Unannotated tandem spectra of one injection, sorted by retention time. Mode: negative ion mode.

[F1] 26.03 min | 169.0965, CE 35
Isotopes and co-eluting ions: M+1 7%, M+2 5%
68.0124: 3, 71.0121: 6, 82.0277: 2, 111.1211: 2, 115.9803: 2, 125.0954: 5, 140.0696: 2, 169.0965: 100

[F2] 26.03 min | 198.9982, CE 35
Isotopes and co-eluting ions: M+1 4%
58.9923: 20, 68.9941: 28, 128.9950: 100, 130.9911: 3, 146.9858: 14, 155.1065: 3, 180.9428: 3

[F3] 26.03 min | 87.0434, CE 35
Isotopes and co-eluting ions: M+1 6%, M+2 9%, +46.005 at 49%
50.5696: 2, 57.2077: 3, 76.0491: 3, 76.1846: 3, 87.0434: 100

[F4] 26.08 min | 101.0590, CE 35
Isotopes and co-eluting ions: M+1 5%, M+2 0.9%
56.9942: 100, 60.9915: 55, 61.9868: 4, 73.0280: 4, 96.0129: 2, 99.0410: 5, 101.0590: 95

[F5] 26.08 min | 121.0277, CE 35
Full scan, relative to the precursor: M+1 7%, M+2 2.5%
57.9005: 4, 78.0695: 3, 79.9557: 8, 84.0586: 4, 85.1110: 4, 93.0327: 20, 94.9911: 8, 121.0277: 100

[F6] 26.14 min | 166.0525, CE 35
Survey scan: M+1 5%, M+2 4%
68.9941: 5, 79.9556: 32, 80.9634: 3, 122.9659: 1, 166.0525: 100

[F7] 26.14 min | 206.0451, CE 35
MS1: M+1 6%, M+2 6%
79.9553: 6, 166.0525: 100

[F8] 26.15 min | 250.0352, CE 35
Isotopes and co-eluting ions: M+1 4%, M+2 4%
79.9558: 3, 166.0526: 100

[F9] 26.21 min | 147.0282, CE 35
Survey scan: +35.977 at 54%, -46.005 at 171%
61.9869: 75, 69.0168: 70, 87.0075: 100, 120.0654: 92, 147.0269: 96

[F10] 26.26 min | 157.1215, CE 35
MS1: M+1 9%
90.9697: 7, 113.0590: 16, 157.1217: 100

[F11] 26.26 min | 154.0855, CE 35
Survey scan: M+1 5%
62.5110: 6, 85.0028: 8, 90.2410: 6, 95.5011: 7, 127.0243: 29, 154.0856: 100

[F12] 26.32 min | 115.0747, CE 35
58.0282: 6, 59.0121: 6, 67.0300: 5, 68.9940: 12, 71.0122: 100, 71.0486: 17, 95.1292: 6, 115.0747: 68

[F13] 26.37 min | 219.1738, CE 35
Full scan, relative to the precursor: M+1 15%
219.0749: 1, 219.1140: 1, 219.1739: 100, 219.2194: 1, 219.2585: 1

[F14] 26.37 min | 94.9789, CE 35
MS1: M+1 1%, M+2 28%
76.9683: 100, 94.9789: 83

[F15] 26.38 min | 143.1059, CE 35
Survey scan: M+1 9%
78.9983: 12, 93.9254: 4, 94.0652: 5, 99.0433: 22, 143.1060: 100

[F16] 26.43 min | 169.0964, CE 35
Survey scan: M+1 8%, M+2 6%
56.9646: 1, 57.0327: 1, 66.0333: 2, 71.0121: 8, 81.9515: 3, 82.0278: 2, 86.9865: 2, 114.9612: 2, 125.0951: 4, 129.0508: 2, 169.0965: 100

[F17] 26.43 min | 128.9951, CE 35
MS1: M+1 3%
58.9923: 77, 67.9296: 3, 68.9941: 83, 83.0486: 3, 85.0277: 17, 128.9951: 100

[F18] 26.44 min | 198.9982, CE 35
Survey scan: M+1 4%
58.9923: 21, 68.9941: 23, 128.9951: 100, 130.9907: 3, 146.9857: 15

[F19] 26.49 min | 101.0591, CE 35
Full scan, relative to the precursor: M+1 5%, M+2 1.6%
56.9942: 96, 60.9915: 54, 61.9867: 4, 72.0048: 2, 73.0280: 2, 99.0410: 3, 101.0590: 100

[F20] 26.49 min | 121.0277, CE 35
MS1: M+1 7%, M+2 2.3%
56.0023: 3, 57.9398: 3, 93.0327: 14, 94.9910: 6, 106.9940: 4, 108.8621: 4, 121.0278: 100

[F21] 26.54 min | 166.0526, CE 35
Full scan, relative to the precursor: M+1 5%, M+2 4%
68.9941: 6, 79.9556: 35, 80.9635: 3, 122.9659: 1, 166.0525: 100

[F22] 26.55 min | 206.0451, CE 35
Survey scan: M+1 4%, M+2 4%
79.9555: 6, 166.0526: 100

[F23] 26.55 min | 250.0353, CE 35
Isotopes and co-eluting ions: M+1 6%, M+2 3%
79.9557: 4, 166.0526: 100

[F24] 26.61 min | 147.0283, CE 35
86.1119: 39, 120.0657: 57, 147.0267: 100

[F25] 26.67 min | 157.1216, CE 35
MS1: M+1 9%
59.0124: 2, 61.0577: 2, 90.9698: 10, 113.0590: 10, 113.0957: 2, 157.1217: 100

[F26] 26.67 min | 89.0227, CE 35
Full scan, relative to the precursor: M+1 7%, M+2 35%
59.0124: 4, 59.9299: 4, 71.0121: 4, 73.0098: 5, 89.0227: 100

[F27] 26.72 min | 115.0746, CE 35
59.0124: 7, 68.9940: 19, 71.0121: 100, 71.0486: 18, 87.0547: 6, 115.0747: 74

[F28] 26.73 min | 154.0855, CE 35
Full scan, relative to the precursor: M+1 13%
85.0026: 11, 107.0515: 7, 127.0244: 28, 150.1652: 6, 152.0686: 8, 154.0855: 100

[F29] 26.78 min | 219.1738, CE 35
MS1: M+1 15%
219.0926: 1, 219.1160: 1, 219.1739: 100, 219.2673: 1

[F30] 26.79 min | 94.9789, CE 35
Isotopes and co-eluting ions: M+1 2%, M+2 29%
76.9683: 100, 94.9788: 79

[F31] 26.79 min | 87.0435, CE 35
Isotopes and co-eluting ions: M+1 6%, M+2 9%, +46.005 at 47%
58.8068: 4, 60.5442: 3, 63.7726: 3, 81.6317: 4, 83.8363: 3, 87.0435: 100

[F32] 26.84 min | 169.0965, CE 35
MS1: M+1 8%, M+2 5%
63.9517: 2, 68.0124: 2, 71.0121: 7, 103.8999: 1, 125.0947: 3, 164.8173: 2, 169.0965: 100

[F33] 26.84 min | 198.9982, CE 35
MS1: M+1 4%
58.9923: 23, 68.9941: 26, 128.9951: 100, 146.9859: 13, 180.9420: 3

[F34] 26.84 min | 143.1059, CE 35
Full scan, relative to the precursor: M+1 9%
78.9984: 14, 99.0433: 17, 106.9591: 5, 119.8767: 5, 143.1059: 100

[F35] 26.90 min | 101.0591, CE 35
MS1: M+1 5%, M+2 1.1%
56.9942: 100, 60.9915: 56, 61.9867: 5, 73.0280: 2, 99.0411: 5, 101.0590: 93

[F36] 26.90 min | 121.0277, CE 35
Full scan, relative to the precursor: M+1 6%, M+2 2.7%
93.0329: 20, 94.9916: 7, 121.0277: 100

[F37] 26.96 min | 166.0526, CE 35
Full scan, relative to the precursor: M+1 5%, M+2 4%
68.9941: 5, 79.9556: 38, 80.9635: 4, 122.9657: 1, 166.0525: 100

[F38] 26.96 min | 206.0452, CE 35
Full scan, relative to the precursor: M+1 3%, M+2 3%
79.9555: 6, 166.0526: 100

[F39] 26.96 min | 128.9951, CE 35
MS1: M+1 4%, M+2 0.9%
57.0331: 3, 58.9923: 74, 59.9098: 2, 68.9941: 67, 85.0278: 13, 128.9951: 100

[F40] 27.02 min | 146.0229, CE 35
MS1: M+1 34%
59.0122: 100, 60.5871: 84, 65.6351: 71, 85.8758: 79, 94.1226: 80, 94.7986: 80, 99.2842: 94

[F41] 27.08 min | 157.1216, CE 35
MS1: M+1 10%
58.9983: 2, 66.9401: 2, 73.0187: 2, 78.9159: 2, 87.0433: 3, 90.9695: 8, 113.0593: 10, 113.0956: 3, 157.1217: 100

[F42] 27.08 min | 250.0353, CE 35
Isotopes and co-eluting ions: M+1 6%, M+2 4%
79.9558: 3, 166.0526: 100

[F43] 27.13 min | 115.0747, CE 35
59.0122: 7, 68.9940: 18, 71.0122: 100, 71.0485: 17, 80.8760: 4, 87.0548: 7, 115.0748: 57

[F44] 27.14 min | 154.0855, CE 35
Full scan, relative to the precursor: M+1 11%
50.9586: 5, 65.3005: 5, 70.5985: 6, 84.2963: 7, 91.2420: 8, 94.4352: 8, 103.7872: 6, 127.0245: 17, 151.2742: 6, 154.0857: 100

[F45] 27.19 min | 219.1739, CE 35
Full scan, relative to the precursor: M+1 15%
219.0759: 1, 219.1152: 1, 219.1379: 1, 219.1740: 100, 219.1999: 1, 219.2076: 1, 219.2191: 1, 219.2580: 2

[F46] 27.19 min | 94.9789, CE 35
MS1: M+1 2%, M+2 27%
76.9683: 100, 94.9789: 82

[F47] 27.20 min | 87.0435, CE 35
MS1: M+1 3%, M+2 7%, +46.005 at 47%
58.1391: 3, 78.1438: 3, 81.8510: 3, 87.0435: 100

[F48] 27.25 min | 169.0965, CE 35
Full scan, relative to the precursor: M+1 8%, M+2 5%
66.0333: 2, 68.0126: 2, 71.0121: 6, 81.9516: 2, 84.0061: 1, 108.9740: 2, 120.9952: 2, 125.0955: 5, 130.1049: 2, 142.1216: 2, 169.0965: 100

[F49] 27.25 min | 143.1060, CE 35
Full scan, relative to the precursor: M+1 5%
78.9984: 12, 99.0435: 13, 131.0275: 5, 143.1060: 100

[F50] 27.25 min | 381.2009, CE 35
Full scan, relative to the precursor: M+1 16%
87.0435: 13, 181.8817: 3, 193.1335: 5, 237.1230: 100

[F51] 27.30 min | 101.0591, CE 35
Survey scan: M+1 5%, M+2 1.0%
56.9942: 100, 57.0327: 2, 58.0281: 2, 60.9915: 59, 61.9867: 4, 73.0277: 2, 99.0413: 4, 101.0590: 97

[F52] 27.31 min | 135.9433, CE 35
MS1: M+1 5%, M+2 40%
109.9403: 100, 135.9433: 60

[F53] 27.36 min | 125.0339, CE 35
61.7666: 64, 67.4351: 58, 91.2422: 84, 107.4898: 73, 125.0333: 100

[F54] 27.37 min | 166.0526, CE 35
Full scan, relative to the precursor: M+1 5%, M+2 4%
68.9940: 5, 79.9556: 34, 80.9635: 3, 122.9656: 1, 166.0525: 100

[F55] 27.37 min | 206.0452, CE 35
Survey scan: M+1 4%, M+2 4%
79.9556: 6, 166.0526: 100

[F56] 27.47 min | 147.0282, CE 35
51.3347: 43, 61.9868: 100, 67.4012: 47, 91.2425: 83, 147.0276: 94

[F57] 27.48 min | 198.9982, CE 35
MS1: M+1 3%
58.9923: 17, 68.9941: 25, 128.9950: 100, 146.9854: 12, 180.9423: 3

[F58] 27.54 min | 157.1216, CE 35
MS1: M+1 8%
71.9004: 2, 90.9696: 9, 113.0592: 13, 157.1217: 100

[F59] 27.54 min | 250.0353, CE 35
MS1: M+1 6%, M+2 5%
79.9556: 2, 166.0525: 100

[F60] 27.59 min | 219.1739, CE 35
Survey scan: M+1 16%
219.0742: 1, 219.0959: 1, 219.1153: 1, 219.1740: 100, 219.2192: 1, 219.2629: 1

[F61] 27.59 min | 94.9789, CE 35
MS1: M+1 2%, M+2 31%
76.9684: 100, 94.9789: 81

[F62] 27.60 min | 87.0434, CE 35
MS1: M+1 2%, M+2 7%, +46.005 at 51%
52.9622: 3, 61.5151: 3, 79.9161: 3, 87.0435: 100

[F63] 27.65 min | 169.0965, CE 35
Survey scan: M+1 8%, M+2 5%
57.0082: 1, 62.0296: 2, 66.0330: 2, 71.0120: 7, 75.0446: 2, 80.9423: 2, 81.9513: 2, 125.0951: 5, 140.0692: 3, 169.0965: 100

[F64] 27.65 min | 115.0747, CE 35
68.9942: 15, 71.0122: 100, 71.0486: 18, 74.0234: 5, 95.8794: 5, 96.1016: 5, 98.0227: 7, 115.0745: 72

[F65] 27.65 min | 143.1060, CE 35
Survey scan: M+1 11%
78.9984: 13, 99.0434: 22, 99.0797: 5, 103.9772: 4, 125.0789: 4, 143.1060: 100

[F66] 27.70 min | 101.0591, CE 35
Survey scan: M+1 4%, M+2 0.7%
56.9942: 100, 58.0281: 2, 60.9915: 53, 61.9868: 6, 73.0278: 4, 99.0409: 6, 101.0590: 95

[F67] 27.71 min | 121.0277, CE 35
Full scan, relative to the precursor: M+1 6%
51.0696: 4, 79.9557: 6, 93.0329: 20, 94.9915: 7, 121.0277: 100

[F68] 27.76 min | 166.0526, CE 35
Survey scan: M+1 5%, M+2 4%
68.9941: 6, 79.9556: 38, 80.9635: 3, 122.9656: 1, 166.0525: 100

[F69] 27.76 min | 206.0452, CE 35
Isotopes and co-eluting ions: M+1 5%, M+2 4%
79.9557: 7, 166.0526: 100

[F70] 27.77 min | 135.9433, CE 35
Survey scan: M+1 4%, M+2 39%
80.9636: 2, 109.9403: 100, 135.9433: 71

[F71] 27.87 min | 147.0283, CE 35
56.1647: 50, 56.8578: 53, 68.9942: 82, 71.5619: 53, 91.2423: 100, 147.0281: 95

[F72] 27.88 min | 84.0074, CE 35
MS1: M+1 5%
57.9256: 100, 64.8522: 91

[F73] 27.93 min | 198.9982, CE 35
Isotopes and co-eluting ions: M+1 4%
58.9923: 22, 68.9941: 27, 128.9950: 100, 137.0952: 2, 146.9858: 13, 155.1056: 3

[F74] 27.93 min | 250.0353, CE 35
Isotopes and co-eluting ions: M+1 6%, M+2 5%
79.9556: 3, 166.0526: 100

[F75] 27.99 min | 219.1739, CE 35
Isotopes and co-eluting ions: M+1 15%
219.0966: 1, 219.1740: 100, 219.2616: 1

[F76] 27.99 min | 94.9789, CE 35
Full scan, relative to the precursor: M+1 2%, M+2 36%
76.9683: 100, 94.9789: 83

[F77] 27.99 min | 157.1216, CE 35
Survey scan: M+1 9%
90.9697: 13, 113.0595: 13, 113.0954: 3, 157.1217: 100

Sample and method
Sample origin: Mus musculus
Acquired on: Thermo Q Exactive Orbitrap
Preparation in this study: Tissue homogenized in 80% methanol by bead mill, serum extracted with methanol, dried and reconstituted in 50% acetonitrile; ZIC-pHILIC UHPLC on Q Exactive Orbitrap, polarity switching.
Health: normal pregnancy (euglycemic)
Genotype: wild type dam
Material: fetal brain
Treatment: 13C-glucose infusion of dam for 3 hours
Time: embryonic day 12
Dataset: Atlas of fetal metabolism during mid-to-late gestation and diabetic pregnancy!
